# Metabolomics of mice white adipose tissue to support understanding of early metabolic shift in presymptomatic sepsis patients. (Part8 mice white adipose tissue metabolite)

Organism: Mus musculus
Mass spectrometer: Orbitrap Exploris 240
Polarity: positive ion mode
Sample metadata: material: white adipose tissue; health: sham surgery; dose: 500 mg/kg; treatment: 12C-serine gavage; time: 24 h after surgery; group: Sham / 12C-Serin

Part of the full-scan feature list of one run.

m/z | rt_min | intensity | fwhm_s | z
665.460 | 14.65 | 8.5e4 | 50 | -
518.812 | 14.66 | 6.9e4 | 17 | -
311.295 | 14.66 | 5.7e4 | 7 | -
153.127 | 14.67 | 7.3e4 | 20 | -
196.126 | 14.67 | 6.2e4 | 15 | -
361.222 | 14.67 | 5.7e4 | 16 | -
135.102 | 14.68 | 8.3e4 | 37 | -
93.070 | 14.68 | 5.7e4 | 20 | -
300.290 | 14.69 | 7.0e4 | 4 | -
762.592 | 14.69 | 6.6e4 | 17 | -
431.777 | 14.69 | 5.7e4 | 5 | -
554.410 | 14.70 | 5.6e4 | 6 | -
129.048 | 14.70 | 5.4e4 | 7 | -
158.962 | 14.71 | 8.4e4 | 12 | -
512.416 | 14.71 | 7.7e4 | 29 | -
557.850 | 14.71 | 7.2e4 | 5 | -
257.247 | 14.71 | 6.8e4 | 41 | -
691.350 | 14.71 | 6.0e4 | 6 | -
337.932 | 14.71 | 5.7e4 | 19 | -
355.286 | 14.73 | 6.3e4 | 9 | -
758.570 | 14.74 | 1.1e5 | 7 | -
637.468 | 14.74 | 8.0e4 | 10 | -
601.375 | 14.74 | 6.8e4 | 5 | -
471.795 | 14.74 | 6.5e4 | 10 | -
85.101 | 14.75 | 7.4e4 | 16 | -
513.416 | 14.75 | 6.8e4 | 11 | -
195.101 | 14.75 | 6.1e4 | 6 | -
156.102 | 14.75 | 5.7e4 | 3 | -
587.868 | 14.77 | 7.3e4 | 14 | -
73.969 | 14.77 | 6.2e4 | 16 | -
207.174 | 14.77 | 5.8e4 | 11 | -
287.269 | 14.77 | 5.5e4 | 7 | -
701.410 | 14.77 | 5.4e4 | 10 | -
455.288 | 14.78 | 7.2e4 | 5 | -
154.123 | 14.78 | 6.0e4 | 15 | -
566.570 | 14.78 | 5.9e4 | 7 | -
470.812 | 14.79 | 6.6e4 | 8 | -
653.407 | 14.79 | 6.2e4 | 8 | -
97.101 | 14.79 | 6.1e4 | 21 | -
168.102 | 14.80 | 6.9e4 | 16 | -
196.126 | 14.80 | 5.4e4 | 3 | -
336.311 | 14.81 | 7.1e4 | 5 | -
350.327 | 14.81 | 6.4e4 | 12 | -
185.154 | 14.81 | 6.3e4 | 22 | -
125.107 | 14.81 | 6.0e4 | 4 | -
114.055 | 14.82 | 6.1e4 | 8 | -
489.314 | 14.84 | 6.8e4 | 9 | -
522.754 | 14.84 | 5.8e4 | 9 | -
380.301 | 14.84 | 5.6e4 | 13 | -
412.378 | 14.85 | 2.7e5 | 8 | 1
175.036 | 14.85 | 6.1e4 | 7 | -
121.954 | 14.85 | 5.9e4 | 4 | -
155.070 | 14.85 | 5.5e4 | 5 | -
347.125 | 14.86 | 6.8e4 | 23 | -
573.358 | 14.86 | 6.6e4 | 11 | -
203.107 | 14.86 | 6.4e4 | 17 | -
452.394 | 14.86 | 6.3e4 | 9 | -
241.143 | 14.86 | 5.6e4 | 6 | -
218.211 | 14.86 | 5.5e4 | 6 | -
106.086 | 14.87 | 6.2e4 | 17 | -
518.813 | 14.87 | 5.8e4 | 6 | -
133.959 | 14.87 | 5.5e4 | 20 | -
467.301 | 14.88 | 6.6e4 | 11 | -
305.245 | 14.89 | 7.8e4 | 5 | -
246.243 | 14.89 | 6.3e4 | 26 | -
284.267 | 14.89 | 5.9e4 | 4 | -
88.039 | 14.89 | 5.7e4 | 9 | -
175.148 | 14.90 | 6.8e4 | 5 | -
361.222 | 14.91 | 7.6e4 | 5 | -
265.253 | 14.91 | 5.7e4 | 5 | -
629.195 | 14.92 | 2.3e5 | 7 | -
297.242 | 14.92 | 6.9e4 | 18 | -
630.193 | 14.93 | 1.9e5 | 8 | 1
